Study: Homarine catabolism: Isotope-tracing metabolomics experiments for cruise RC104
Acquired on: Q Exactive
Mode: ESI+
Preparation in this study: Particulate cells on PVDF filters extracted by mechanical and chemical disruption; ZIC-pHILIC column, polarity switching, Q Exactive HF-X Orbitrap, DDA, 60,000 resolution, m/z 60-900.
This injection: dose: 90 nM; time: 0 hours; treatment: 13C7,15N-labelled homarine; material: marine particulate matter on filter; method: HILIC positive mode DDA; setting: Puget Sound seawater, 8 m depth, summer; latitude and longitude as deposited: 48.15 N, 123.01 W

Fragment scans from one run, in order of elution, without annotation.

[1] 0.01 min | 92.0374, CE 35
M/Z,relative abundance
52.0190,999
65.0267,230
66.0220,91
92.0374,108

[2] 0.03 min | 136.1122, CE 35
M/Z,relative abundance
121.0888,26
136.1121,999

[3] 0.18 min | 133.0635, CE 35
M/Z,relative abundance
56.0614,574
65.0390,523
66.9536,595
88.0221,660
105.0703,999
133.0640,715

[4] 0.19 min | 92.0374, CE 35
M/Z,relative abundance
52.0190,999
53.9745,71
65.0267,254
80.9631,55
81.0513,61
92.0374,98

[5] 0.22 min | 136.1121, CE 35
M/Z,relative abundance
121.0888,20
136.1121,999

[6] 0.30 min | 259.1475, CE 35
M/Z,relative abundance
165.1043,264
173.1321,258
175.1117,386
199.1487,390
213.1640,499
213.8318,270
217.1589,999
222.2619,568
231.1744,683
247.0309,257

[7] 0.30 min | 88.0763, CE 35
M/Z,relative abundance
70.0658,771
71.0498,95
88.0762,999

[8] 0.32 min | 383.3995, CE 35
M/Z,relative abundance
123.1083,140
128.9537,242
164.0070,126
193.1337,999
217.9936,291
218.0069,420
266.2821,122
299.0568,127
313.1757,330
378.7946,130

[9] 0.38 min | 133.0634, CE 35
M/Z,relative abundance
59.0346,765
70.0677,683
80.9664,999

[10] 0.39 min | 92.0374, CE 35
M/Z,relative abundance
52.0190,999
65.0266,246
68.9061,80
72.8999,77
92.0373,204

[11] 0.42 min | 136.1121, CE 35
M/Z,relative abundance
121.0888,24
136.1120,999

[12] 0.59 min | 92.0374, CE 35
M/Z,relative abundance
52.0190,999
65.0267,195
76.0061,70
88.8825,80
92.0374,141

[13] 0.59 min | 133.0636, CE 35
M/Z,relative abundance
52.3347,870
55.2765,864
65.1606,913
68.9825,808
80.6044,999
86.3361,963
123.5101,831
127.2822,913

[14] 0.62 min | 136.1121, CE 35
M/Z,relative abundance
121.0889,21
136.1121,999

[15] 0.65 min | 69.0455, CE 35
M/Z,relative abundance
63.8892,10
69.0455,999

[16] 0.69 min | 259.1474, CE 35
M/Z,relative abundance
69.1000,237
135.8981,242
151.9411,262
173.1323,391
174.9572,276
189.1640,265
199.1481,396
217.1586,999
222.2663,619
231.1743,514

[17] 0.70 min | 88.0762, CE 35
M/Z,relative abundance
58.9913,24
63.9701,29
63.9723,27
66.9849,26
70.0658,580
71.0499,55
71.0691,32
72.9987,33
76.9538,26
88.0762,999

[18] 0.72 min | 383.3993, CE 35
M/Z,relative abundance
56.0296,145
59.9002,129
69.0864,142
128.9537,221
144.9680,168
193.0689,165
193.1338,999
220.7678,417
313.1760,418

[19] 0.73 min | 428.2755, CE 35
M/Z,relative abundance
74.9433,359
95.0861,380
106.0966,379
114.8977,377
234.0766,402
325.3285,999
363.9309,457
416.1526,469

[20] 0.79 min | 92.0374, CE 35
M/Z,relative abundance
52.0190,999
56.9628,57
65.0268,219
92.0375,82

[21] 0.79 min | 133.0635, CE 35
M/Z,relative abundance
75.4509,959
82.4370,879
97.8321,999
105.6754,919
107.4440,824
123.6393,951
133.0635,958

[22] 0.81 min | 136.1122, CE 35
M/Z,relative abundance
121.0888,20
136.1121,999

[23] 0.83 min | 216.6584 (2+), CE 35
M/Z,relative abundance
57.0706,204
95.0496,546
96.0527,150
105.0448,112
142.9963,999
143.9996,356
155.0698,147
160.0229,666
161.0264,224
161.0962,179

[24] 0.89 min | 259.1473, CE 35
M/Z,relative abundance
107.0861,297
147.1171,278
189.1642,406
199.1477,359
213.1644,482
217.1590,999
222.2765,618
230.2486,303
231.1743,620
240.2449,272

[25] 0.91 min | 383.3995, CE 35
M/Z,relative abundance
63.9327,108
82.9610,95
103.0219,105
128.9536,220
193.1338,999
196.1703,119
220.7740,412
313.1758,319

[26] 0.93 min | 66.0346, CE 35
M/Z,relative abundance
52.6594,26
53.8242,26
58.6080,28
59.2316,26
66.0346,999

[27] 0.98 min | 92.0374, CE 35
M/Z,relative abundance
52.0190,999
65.0267,158
83.9681,75
92.0374,98

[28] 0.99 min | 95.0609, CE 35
M/Z,relative abundance
53.9982,81
54.0346,149
67.0550,131
68.0501,167
72.0286,247
81.0337,78
95.0608,999

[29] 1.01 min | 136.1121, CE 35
M/Z,relative abundance
121.0887,18
136.1121,999

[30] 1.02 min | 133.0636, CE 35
M/Z,relative abundance
56.9112,741
63.9308,804
63.9494,853
105.0701,999

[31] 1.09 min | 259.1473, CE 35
M/Z,relative abundance
57.0707,435
143.0107,404
171.1170,470
189.1636,370
199.1487,614
213.1633,639
217.1588,999
222.2816,763
231.1746,625
241.1593,335

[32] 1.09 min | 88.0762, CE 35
M/Z,relative abundance
70.0658,723
71.0498,86
72.9987,40
88.0762,999

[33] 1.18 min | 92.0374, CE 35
M/Z,relative abundance
52.0190,999
65.0268,191
75.8991,64
82.9535,66
92.0375,148

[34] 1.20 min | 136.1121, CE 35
M/Z,relative abundance
121.0889,20
136.1122,999

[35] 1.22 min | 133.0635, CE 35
M/Z,relative abundance
63.9942,760
80.9514,763
88.0224,969
105.0701,999

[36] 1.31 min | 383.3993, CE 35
M/Z,relative abundance
59.0499,318
75.9341,79
106.9983,70
128.9538,93
193.1336,525
214.1793,999
231.9114,80
313.1760,192
318.0085,75
364.8643,100

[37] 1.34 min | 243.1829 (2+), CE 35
M/Z,relative abundance
62.0607,129
81.0704,113
83.0860,47
102.0917,931
123.1170,265
193.1384,176
202.1072,69
226.1801,441
243.1830,999
302.1959,297

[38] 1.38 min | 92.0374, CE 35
M/Z,relative abundance
52.0190,999
65.0267,149
66.0219,86
69.8926,71
69.8948,75
87.9690,63
92.0374,111

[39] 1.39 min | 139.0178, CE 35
M/Z,relative abundance
56.9656,999
79.0107,360
86.0660,355
95.0607,346
96.9875,337
98.0970,664
111.0557,385
121.0399,470

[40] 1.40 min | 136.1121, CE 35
M/Z,relative abundance
121.0887,26
136.1120,999

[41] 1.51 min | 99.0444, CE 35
M/Z,relative abundance
55.0186,745
99.0445,999

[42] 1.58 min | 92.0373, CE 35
M/Z,relative abundance
52.0190,999
65.0267,183
66.0219,110
72.9172,73
72.9359,78
73.0010,68
92.0372,108

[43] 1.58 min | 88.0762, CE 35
M/Z,relative abundance
70.0658,737
71.0499,57
71.9380,29
78.8849,32
88.0762,999

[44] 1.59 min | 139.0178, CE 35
M/Z,relative abundance
56.9655,999
59.0897,514
83.0499,575
97.0655,599
103.8693,630
111.0557,585
115.1141,456
121.0402,949
121.1014,447

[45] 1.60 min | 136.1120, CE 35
M/Z,relative abundance
121.0887,22
136.1121,999

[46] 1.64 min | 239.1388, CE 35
M/Z,relative abundance
56.0502,181
148.1120,107
164.1070,75
165.1386,165
166.1226,106
176.1069,124
193.1335,924
212.1280,166
221.1283,231
239.1388,999

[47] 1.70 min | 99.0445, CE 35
M/Z,relative abundance
55.0186,650
58.0659,681
99.0445,999

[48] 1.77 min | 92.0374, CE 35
M/Z,relative abundance
52.0190,999
65.0267,267
92.0374,153

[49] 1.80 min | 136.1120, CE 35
M/Z,relative abundance
121.0888,20
136.1121,999

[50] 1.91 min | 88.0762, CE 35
M/Z,relative abundance
53.9715,29
70.0659,679
71.0499,54
72.9987,44
88.0763,999

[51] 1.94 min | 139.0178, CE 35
M/Z,relative abundance
56.9656,995
93.0704,999
94.0656,524
97.0653,804
111.0556,637
111.0921,502
117.1115,459
121.0400,639

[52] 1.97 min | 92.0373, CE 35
M/Z,relative abundance
52.0190,999
65.0267,157
69.9891,73
70.0110,69
72.9105,79
72.9994,76
92.0374,258

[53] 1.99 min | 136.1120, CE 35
M/Z,relative abundance
121.0888,22
136.1121,999

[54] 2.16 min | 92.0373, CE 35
M/Z,relative abundance
52.0190,999
65.0268,206
69.9849,57
73.0381,50
73.1001,63
92.0374,150

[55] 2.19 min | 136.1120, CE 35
M/Z,relative abundance
121.0888,24
136.1121,999

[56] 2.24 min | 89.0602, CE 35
M/Z,relative abundance
55.0550,178
71.0693,78
72.0451,514
72.0814,999
89.0602,359

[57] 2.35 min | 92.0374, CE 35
M/Z,relative abundance
50.9778,76
52.0190,999
65.0267,161
66.0218,62
75.9278,81
92.0374,141

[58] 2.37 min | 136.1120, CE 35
M/Z,relative abundance
121.0888,19
136.1121,999

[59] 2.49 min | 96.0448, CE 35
M/Z,relative abundance
68.0502,20
96.0449,999

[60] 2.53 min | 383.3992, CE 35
M/Z,relative abundance
56.0074,153
60.0480,213
114.0917,349
165.1385,192
193.1338,999
301.9748,437
307.9789,191
313.1762,474
